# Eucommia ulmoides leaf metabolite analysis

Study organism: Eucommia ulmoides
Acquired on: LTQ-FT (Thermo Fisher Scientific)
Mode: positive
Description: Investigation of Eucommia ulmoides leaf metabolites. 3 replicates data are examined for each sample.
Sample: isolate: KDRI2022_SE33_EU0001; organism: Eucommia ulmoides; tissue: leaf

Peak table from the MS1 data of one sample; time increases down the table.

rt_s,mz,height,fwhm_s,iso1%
346,878.527,3.5e4,10,-
346,1130.462,3.5e4,8,-
346,462.766,3.4e4,11,-
346,460.754,3.2e4,11,-
346,796.600,2.9e4,11,-
346,670.672,2.9e4,10,-
346,752.635,2.9e4,9,76
346,632.763,2.7e4,10,-
346,584.712,2.5e4,8,-
346,376.797,2.2e4,9,-
346,964.477,2.0e4,8,-
346,1216.422,1.8e4,8,-
346,376.803,1.8e4,11,-
346,712.671,1.6e4,8,-
346,1018.658,1.5e4,8,-
346,920.556,1.4e4,14,-
348,542.712,7.2e4,10,-
348,374.799,6.8e4,19,-
348,794.602,6.6e4,11,-
348,630.689,6.1e4,10,-
348,206.885,6.0e4,16,-
348,458.756,5.7e4,10,-
348,290.845,5.6e4,11,18
348,206.883,5.4e4,16,-
348,710.621,5.3e4,10,-
348,794.575,5.0e4,8,13
348,710.643,4.8e4,10,59
348,882.575,4.8e4,8,-
348,714.650,4.3e4,10,-
348,544.710,4.1e4,8,-
348,712.619,3.9e4,10,-
348,667.720,3.8e4,9,-
348,1132.460,3.3e4,10,-
348,717.724,3.2e4,6,-
348,878.560,2.9e4,10,-
348,880.558,2.9e4,8,-
348,585.711,2.9e4,11,50
348,669.673,2.9e4,11,-
348,628.664,2.8e4,10,-
348,668.674,2.7e4,9,-
348,208.884,2.6e4,19,-
348,1050.498,2.6e4,8,-
348,674.745,2.6e4,8,-
348,880.525,2.5e4,10,-
348,837.596,2.5e4,11,-
348,716.725,2.3e4,6,-
348,962.519,2.3e4,6,-
348,964.516,1.9e4,12,-
348,836.598,1.8e4,10,-
348,294.844,1.8e4,8,-
348,921.559,1.8e4,8,-
348,962.477,1.8e4,9,-
348,359.747,1.7e4,6,-
348,882.558,1.6e4,17,-
348,669.718,1.5e4,9,-
348,397.308,1.5e4,10,-
348,355.318,1.4e4,10,-
348,397.297,1.4e4,10,-
348,358.835,1.3e4,10,-
348,355.328,1.3e4,8,-
350,499.797,2.1e4,9,-
350,206.887,1.6e4,17,-
350,585.756,1.5e4,9,-
350,778.643,1.3e4,7,-
351,583.758,3.6e4,9,-
351,302.982,2.1e4,13,-
351,610.719,1.5e4,9,-
351,304.986,1.3e4,9,-
353,376.038,2.0e4,13,-
355,235.180,1.5e4,6,-
358,376.038,3.9e4,10,-
359,279.048,7.2e4,10,-
359,309.058,2.5e4,12,-
359,279.042,2.3e4,8,-
361,543.113,1.8e4,10,-
361,279.046,1.7e4,10,-
361,308.001,1.6e4,8,-
361,557.112,1.4e4,10,-
363,258.110,2.7e4,14,-
363,652.202,2.3e4,8,26
363,652.219,2.3e4,8,-
363,666.209,1.8e4,8,-
363,249.037,1.6e4,12,-
365,439.142,7.2e4,10,-
365,455.102,2.8e4,9,14
365,564.192,2.6e4,9,-
365,620.204,2.2e4,12,-
365,622.219,1.6e4,10,-
365,455.124,1.5e4,9,-
365,490.161,1.4e4,16,-
367,383.095,7.3e4,10,-
367,383.085,1.5e4,12,-
369,367.121,3.9e4,10,-
369,360.150,2.2e4,12,-
369,345.139,2.0e4,8,-
369,380.107,1.4e4,11,-
371,362.166,2.6e4,11,-
371,235.180,2.5e4,17,-
371,308.001,2.1e4,10,-
371,697.217,1.9e4,7,-
